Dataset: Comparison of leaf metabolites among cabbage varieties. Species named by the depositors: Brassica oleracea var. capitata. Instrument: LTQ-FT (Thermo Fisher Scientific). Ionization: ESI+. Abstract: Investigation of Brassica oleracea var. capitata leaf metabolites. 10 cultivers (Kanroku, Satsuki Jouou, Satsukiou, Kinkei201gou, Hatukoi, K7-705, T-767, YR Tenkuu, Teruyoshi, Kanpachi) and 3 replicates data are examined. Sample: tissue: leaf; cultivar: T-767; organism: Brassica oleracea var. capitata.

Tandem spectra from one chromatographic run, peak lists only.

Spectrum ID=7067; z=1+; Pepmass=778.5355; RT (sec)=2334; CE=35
M/Z, Intensity (%)
338.906, 13
403.185, 26
500.334, 100
511.256, 13
512.584, 12
518.398, 53
565.004, 22
595.059, 22
600.030, 13
600.987, 12
665.665, 19
704.757, 13
734.319, 20
760.675, 36
//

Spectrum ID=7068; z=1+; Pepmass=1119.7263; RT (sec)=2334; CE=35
M/Z, Intensity (%)
613.106, 55
787.210, 38
859.688, 64
862.381, 44
870.039, 66
879.353, 28
910.647, 24
939.889, 36
1013.599, 39
1061.453, 100
1064.895, 47
1091.736, 37
1092.617, 19
1111.733, 23
//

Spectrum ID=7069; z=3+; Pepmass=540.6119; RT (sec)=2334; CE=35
M/Z, Intensity (%)
212.960, 35
226.550, 20
278.267, 28
315.198, 24
356.091, 46
440.616, 35
442.417, 22
443.184, 58
476.334, 24
494.008, 50
523.150, 36
532.651, 100
736.198, 97
937.684, 57
//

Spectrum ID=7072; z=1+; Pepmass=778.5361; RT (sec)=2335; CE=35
M/Z, Intensity (%)
283.126, 22
323.199, 16
342.976, 15
404.042, 19
430.137, 21
431.074, 15
500.432, 100
518.119, 46
616.394, 20
632.880, 16
656.907, 15
708.308, 14
732.375, 17
742.706, 21
//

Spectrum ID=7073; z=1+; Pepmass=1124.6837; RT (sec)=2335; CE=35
M/Z, Intensity (%)
994.586, 5
995.605, 6
1037.716, 3
1038.680, 4
1065.708, 73
1066.643, 100
1095.600, 3
1096.680, 4
1105.661, 15
1106.647, 25
//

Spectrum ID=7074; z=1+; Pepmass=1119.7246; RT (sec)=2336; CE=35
M/Z, Intensity (%)
437.183, 40
466.928, 43
565.059, 29
583.372, 39
648.364, 61
649.178, 67
654.059, 77
833.861, 44
864.554, 80
948.617, 100
962.356, 58
967.824, 26
1091.494, 85
1092.498, 82
//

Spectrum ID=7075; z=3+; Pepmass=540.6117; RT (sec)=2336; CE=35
M/Z, Intensity (%)
315.171, 22
327.359, 19
358.205, 19
366.738, 27
395.487, 19
427.048, 23
431.928, 19
442.546, 37
465.530, 19
479.234, 38
496.088, 21
522.285, 100
523.175, 21
736.367, 45
//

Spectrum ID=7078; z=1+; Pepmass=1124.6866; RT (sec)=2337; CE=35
M/Z, Intensity (%)
994.581, 3
995.530, 6
1038.646, 3
1065.584, 33
1066.605, 100
1067.478, 3
1096.650, 3
1105.730, 9
1106.691, 23
//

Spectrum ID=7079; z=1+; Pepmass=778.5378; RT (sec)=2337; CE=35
M/Z, Intensity (%)
307.046, 34
431.241, 59
480.190, 46
495.741, 100
500.454, 98
531.231, 27
547.176, 43
550.459, 26
595.435, 61
606.733, 68
640.387, 24
655.277, 44
666.583, 34
759.773, 68
//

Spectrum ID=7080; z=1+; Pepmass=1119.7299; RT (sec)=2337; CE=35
M/Z, Intensity (%)
523.207, 14
610.516, 14
675.977, 16
779.565, 63
796.379, 22
810.887, 100
833.831, 59
884.494, 67
957.520, 42
962.924, 59
1001.492, 14
1008.767, 31
1062.382, 58
1091.920, 55
//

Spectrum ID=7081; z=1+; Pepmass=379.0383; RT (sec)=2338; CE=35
M/Z, Intensity (%)
310.036, 40
310.967, 100
//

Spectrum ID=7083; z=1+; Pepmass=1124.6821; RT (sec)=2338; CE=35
M/Z, Intensity (%)
994.493, 5
995.574, 7
1037.704, 2
1038.640, 4
1065.621, 68
1066.604, 100
1095.569, 3
1096.666, 4
1105.643, 14
1106.630, 23
//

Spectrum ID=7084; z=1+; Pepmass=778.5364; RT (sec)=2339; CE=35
M/Z, Intensity (%)
425.473, 20
469.358, 17
477.421, 22
500.403, 100
518.394, 27
549.099, 38
581.273, 49
678.725, 17
680.480, 23
687.836, 31
689.289, 13
707.534, 32
743.646, 13
760.402, 41
//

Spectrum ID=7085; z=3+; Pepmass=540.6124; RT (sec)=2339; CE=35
M/Z, Intensity (%)
279.694, 8
327.291, 55
380.482, 24
479.345, 47
482.933, 15
489.869, 26
491.493, 10
504.137, 8
512.373, 50
523.221, 28
524.152, 10
736.641, 100
872.695, 11
1221.559, 18
//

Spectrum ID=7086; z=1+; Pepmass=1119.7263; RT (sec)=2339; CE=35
M/Z, Intensity (%)
410.707, 74
486.027, 47
610.084, 41
857.536, 16
972.336, 61
999.385, 100
1009.321, 41
1075.418, 28
1101.774, 91
//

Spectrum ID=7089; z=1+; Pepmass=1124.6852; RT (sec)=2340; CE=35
M/Z, Intensity (%)
863.656, 2
994.558, 6
995.572, 7
1037.663, 2
1038.633, 4
1065.680, 81
1066.619, 100
1095.610, 3
1096.687, 5
1105.634, 18
1106.619, 24
//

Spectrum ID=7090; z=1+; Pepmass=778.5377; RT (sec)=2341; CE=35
M/Z, Intensity (%)
323.305, 11
444.133, 12
462.059, 13
476.478, 18
500.435, 100
518.470, 79
519.245, 10
549.468, 10
581.584, 14
639.402, 11
666.477, 26
720.425, 14
742.539, 15
760.112, 25
//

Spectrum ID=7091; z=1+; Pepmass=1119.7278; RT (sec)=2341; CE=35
M/Z, Intensity (%)
519.587, 23
538.575, 19
545.563, 55
682.445, 100
683.649, 32
691.530, 43
909.181, 39
962.685, 29
988.339, 18
990.736, 34
1060.638, 41
1075.704, 10
1086.884, 40
1092.013, 14
//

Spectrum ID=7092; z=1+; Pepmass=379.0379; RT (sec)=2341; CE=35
M/Z, Intensity (%)
310.009, 31
310.984, 100
//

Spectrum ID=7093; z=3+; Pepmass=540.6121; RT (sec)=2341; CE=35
M/Z, Intensity (%)
223.326, 37
267.263, 13
327.296, 18
394.443, 16
409.406, 17
426.356, 72
447.978, 56
466.607, 59
476.368, 33
505.876, 27
522.244, 30
523.325, 99
524.120, 18
736.256, 100
//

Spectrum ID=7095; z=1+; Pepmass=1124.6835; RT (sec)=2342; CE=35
M/Z, Intensity (%)
863.526, 2
994.519, 8
995.637, 7
1037.668, 3
1038.632, 4
1065.611, 99
1066.614, 100
1095.604, 3
1096.603, 3
1105.712, 20
1106.644, 26
//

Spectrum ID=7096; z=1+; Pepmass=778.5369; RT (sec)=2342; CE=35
M/Z, Intensity (%)
441.390, 13
457.389, 12
500.322, 100
506.386, 14
518.195, 29
553.434, 12
578.617, 19
581.496, 29
646.369, 11
679.678, 16
689.835, 12
727.537, 12
733.506, 15
760.374, 12
//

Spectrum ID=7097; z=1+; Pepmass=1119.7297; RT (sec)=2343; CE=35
M/Z, Intensity (%)
368.368, 40
374.354, 19
525.862, 16
796.597, 52
894.105, 22
948.627, 23
962.735, 20
971.301, 24
990.517, 17
1005.762, 38
1061.962, 60
1081.418, 25
1091.864, 59
1101.615, 100
//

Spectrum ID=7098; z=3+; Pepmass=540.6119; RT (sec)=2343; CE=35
M/Z, Intensity (%)
205.265, 41
327.102, 37
350.127, 28
386.579, 48
397.026, 53
448.644, 40
466.759, 49
480.321, 100
481.613, 31
482.783, 73
484.075, 49
519.250, 48
522.440, 36
736.532, 88
//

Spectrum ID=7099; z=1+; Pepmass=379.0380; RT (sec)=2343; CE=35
M/Z, Intensity (%)
310.012, 29
310.988, 100
//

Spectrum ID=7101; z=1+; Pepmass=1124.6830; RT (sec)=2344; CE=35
M/Z, Intensity (%)
864.550, 2
994.622, 4
995.677, 7
1038.719, 5
1065.860, 48
1066.684, 100
1067.562, 2
1096.655, 4
1105.794, 10
1106.678, 25
//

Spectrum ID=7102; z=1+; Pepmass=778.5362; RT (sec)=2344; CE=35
M/Z, Intensity (%)
294.899, 18
355.305, 31
357.083, 23
438.107, 14
461.457, 24
500.222, 56
504.593, 42
515.374, 21
518.503, 60
535.209, 15
645.942, 23
715.070, 18
760.145, 100
761.108, 49
//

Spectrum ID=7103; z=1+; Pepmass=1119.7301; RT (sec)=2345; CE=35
M/Z, Intensity (%)
682.269, 63
687.425, 51
752.623, 62
776.822, 26
896.588, 63
911.773, 21
939.318, 95
957.125, 26
974.431, 43
981.734, 88
988.650, 25
1000.714, 39
1089.408, 54
1092.233, 100
//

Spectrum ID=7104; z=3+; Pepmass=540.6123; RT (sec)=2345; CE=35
M/Z, Intensity (%)
474.999, 5
498.199, 5
509.881, 3
524.900, 4
525.826, 4
583.260, 2
680.512, 7
736.733, 100
//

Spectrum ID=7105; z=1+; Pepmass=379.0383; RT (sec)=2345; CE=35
M/Z, Intensity (%)
309.985, 34
310.966, 100
//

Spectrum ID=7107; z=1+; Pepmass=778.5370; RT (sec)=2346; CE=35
M/Z, Intensity (%)
240.127, 8
293.362, 7
340.854, 12
356.230, 5
486.374, 8
500.382, 100
518.372, 91
609.374, 10
616.234, 6
665.659, 20
666.629, 23
680.491, 7
714.303, 10
760.456, 16
//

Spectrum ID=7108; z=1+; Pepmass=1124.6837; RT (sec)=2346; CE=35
M/Z, Intensity (%)
864.483, 2
994.527, 5
995.673, 7
1038.625, 4
1065.668, 72
1066.650, 100
1067.701, 2
1095.775, 3
1096.754, 4
1105.698, 17
1106.660, 26
//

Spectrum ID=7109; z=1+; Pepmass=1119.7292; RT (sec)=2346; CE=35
M/Z, Intensity (%)
332.289, 30
473.565, 38
643.110, 22
777.736, 100
859.675, 66
866.410, 26
909.689, 51
974.876, 13
1024.115, 75
1061.700, 15
1075.900, 27
1077.540, 30
1091.351, 38
1101.598, 88
//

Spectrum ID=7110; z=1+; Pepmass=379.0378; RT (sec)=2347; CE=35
M/Z, Intensity (%)
310.024, 39
310.962, 100
//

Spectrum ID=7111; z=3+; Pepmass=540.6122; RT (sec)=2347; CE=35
M/Z, Intensity (%)
230.417, 30
327.191, 53
437.399, 27
438.321, 16
475.371, 37
481.183, 36
484.341, 30
489.098, 31
495.462, 30
512.868, 29
517.211, 25
523.164, 23
610.564, 17
736.386, 100
//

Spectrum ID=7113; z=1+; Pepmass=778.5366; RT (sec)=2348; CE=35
M/Z, Intensity (%)
280.913, 5
382.396, 14
403.176, 5
451.030, 18
500.348, 100
518.275, 39
519.460, 10
520.870, 10
616.172, 13
647.448, 14
666.262, 12
742.242, 2
760.556, 7
//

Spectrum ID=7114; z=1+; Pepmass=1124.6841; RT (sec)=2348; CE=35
M/Z, Intensity (%)
994.517, 5
995.537, 6
1037.672, 3
1038.654, 4
1065.610, 71
1066.608, 100
1095.666, 2
1096.741, 3
1105.791, 19
1106.686, 21
//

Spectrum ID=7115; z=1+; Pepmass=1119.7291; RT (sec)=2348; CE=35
M/Z, Intensity (%)
525.638, 37
602.436, 100
649.440, 40
665.615, 26
670.388, 39
673.416, 51
749.662, 55
781.652, 54
796.447, 92
867.148, 33
878.265, 54
962.606, 41
1075.057, 36
1091.727, 98
//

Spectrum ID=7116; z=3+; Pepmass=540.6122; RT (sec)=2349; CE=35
M/Z, Intensity (%)
207.222, 22
209.974, 32
307.607, 23
330.148, 36
409.255, 27
452.553, 43
475.213, 55
497.421, 25
499.702, 35
507.218, 22
522.554, 100
523.607, 87
736.521, 68
768.976, 21
//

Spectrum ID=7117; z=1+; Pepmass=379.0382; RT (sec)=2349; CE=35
M/Z, Intensity (%)
310.003, 33
310.997, 100
//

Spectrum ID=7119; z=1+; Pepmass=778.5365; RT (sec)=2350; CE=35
M/Z, Intensity (%)
282.097, 9
416.252, 11
417.400, 11
452.441, 8
500.501, 100
518.332, 20
538.475, 13
546.687, 16
592.469, 5
595.512, 6
661.124, 5
666.797, 13
711.504, 7
760.675, 10
//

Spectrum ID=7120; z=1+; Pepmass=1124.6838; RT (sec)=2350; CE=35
M/Z, Intensity (%)
863.540, 3
994.663, 6
995.610, 7
1037.642, 2
1038.675, 4
1065.678, 81
1066.662, 100
1095.678, 3
1096.750, 3
1105.654, 16
1106.638, 28
//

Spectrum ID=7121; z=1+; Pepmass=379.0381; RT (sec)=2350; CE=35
M/Z, Intensity (%)
309.977, 32
311.007, 100
//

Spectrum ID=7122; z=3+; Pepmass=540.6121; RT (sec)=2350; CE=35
M/Z, Intensity (%)
181.197, 39
232.162, 32
327.227, 22
341.357, 21
425.513, 38
447.193, 52
469.398, 20
481.176, 34
482.284, 26
509.759, 18
512.404, 22
522.370, 100
523.522, 39
736.604, 36
//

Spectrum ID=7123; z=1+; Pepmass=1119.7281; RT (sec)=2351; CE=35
M/Z, Intensity (%)
666.347, 23
763.929, 62
830.064, 100
833.679, 40
928.667, 69
930.676, 25
956.853, 51
985.745, 39
1008.645, 60
1020.225, 42
1061.311, 58
1062.025, 77
1063.890, 64
1091.561, 18
//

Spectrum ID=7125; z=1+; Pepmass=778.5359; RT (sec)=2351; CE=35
M/Z, Intensity (%)
380.453, 5
451.482, 9
486.233, 6
500.441, 100
518.421, 34
576.473, 5
595.703, 6
615.883, 12
639.325, 13
680.394, 10
719.363, 11
742.032, 6
759.929, 14
772.923, 9
//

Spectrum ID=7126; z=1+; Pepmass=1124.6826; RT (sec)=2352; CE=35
M/Z, Intensity (%)
864.602, 2
994.586, 8
995.553, 6
1037.670, 3
1038.653, 4
1065.708, 97
1066.657, 100
1095.671, 3
1096.578, 3
1105.635, 20
1106.586, 25
//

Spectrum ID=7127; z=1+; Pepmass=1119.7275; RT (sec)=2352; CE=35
M/Z, Intensity (%)
539.262, 100
635.512, 51
726.906, 80
748.457, 84
781.072, 70
782.102, 96
810.421, 83
929.015, 42
939.663, 80
971.674, 70
1008.853, 68
1061.636, 48
1075.803, 74
1102.233, 99
//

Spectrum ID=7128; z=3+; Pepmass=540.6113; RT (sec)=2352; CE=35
M/Z, Intensity (%)
233.356, 66
283.303, 25
313.435, 22
341.913, 37
355.301, 32
366.409, 30
377.714, 33
448.229, 43
468.821, 43
492.128, 56
511.520, 32
512.451, 60
522.761, 100
524.366, 23
//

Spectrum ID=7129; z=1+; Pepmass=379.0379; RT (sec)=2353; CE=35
M/Z, Intensity (%)
310.171, 48
311.000, 100
//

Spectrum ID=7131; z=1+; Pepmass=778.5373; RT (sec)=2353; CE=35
M/Z, Intensity (%)
281.222, 7
468.092, 17
469.286, 11
500.303, 100
518.276, 44
616.843, 15
634.144, 15
636.811, 14
664.709, 13
666.782, 17
720.233, 7
731.648, 19
738.207, 21
741.609, 20
//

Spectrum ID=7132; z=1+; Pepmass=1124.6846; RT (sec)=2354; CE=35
M/Z, Intensity (%)
994.708, 4
995.708, 6
1037.660, 2
1038.628, 3
1065.634, 47
1066.613, 100
1096.687, 4
1105.643, 10
1106.626, 26
//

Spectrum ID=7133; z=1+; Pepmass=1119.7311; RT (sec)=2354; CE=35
M/Z, Intensity (%)
524.309, 77
586.577, 65
948.693, 52
977.373, 55
1047.856, 72
1059.627, 57
1073.643, 53
1075.810, 100
1091.846, 51
//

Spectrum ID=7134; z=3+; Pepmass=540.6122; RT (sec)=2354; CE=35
M/Z, Intensity (%)
282.972, 20
327.342, 11
331.545, 13
337.346, 13
361.212, 10
388.485, 31
394.505, 16
441.465, 18
464.518, 11
466.145, 29
472.262, 30
522.695, 100
714.474, 17
872.224, 25
//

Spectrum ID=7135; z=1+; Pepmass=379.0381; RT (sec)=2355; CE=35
M/Z, Intensity (%)
309.919, 28
310.943, 100
//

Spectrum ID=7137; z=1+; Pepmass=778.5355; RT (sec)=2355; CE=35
M/Z, Intensity (%)
339.101, 5
435.829, 6
492.496, 7
500.343, 100
518.417, 51
598.295, 7
606.289, 8
630.350, 9
634.526, 8
665.217, 28
666.496, 14
755.226, 11
760.329, 18
761.472, 29
//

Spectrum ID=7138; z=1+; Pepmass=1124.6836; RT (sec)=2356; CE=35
M/Z, Intensity (%)
863.581, 3
898.574, 2
994.603, 7
995.603, 6
1037.636, 3
1038.648, 5
1065.645, 100
1066.648, 98
1095.627, 3
1096.665, 4
1105.687, 25
1106.659, 24
//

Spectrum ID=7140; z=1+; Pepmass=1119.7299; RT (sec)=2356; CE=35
M/Z, Intensity (%)
691.537, 37
694.448, 14
739.428, 34
769.884, 18
811.533, 80
853.289, 9
913.155, 11
974.742, 7
1061.702, 10
1075.367, 22
1091.666, 19
1101.277, 100
//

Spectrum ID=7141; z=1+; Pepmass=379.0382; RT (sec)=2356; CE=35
M/Z, Intensity (%)
309.977, 31
310.953, 100
//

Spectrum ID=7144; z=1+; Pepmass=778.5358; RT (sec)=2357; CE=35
M/Z, Intensity (%)
290.717, 9
443.950, 10
477.422, 28
500.428, 100
518.252, 83
565.559, 6
593.452, 8
595.300, 18
602.623, 5
636.445, 16
657.337, 19
680.490, 10
704.132, 11
760.337, 16
//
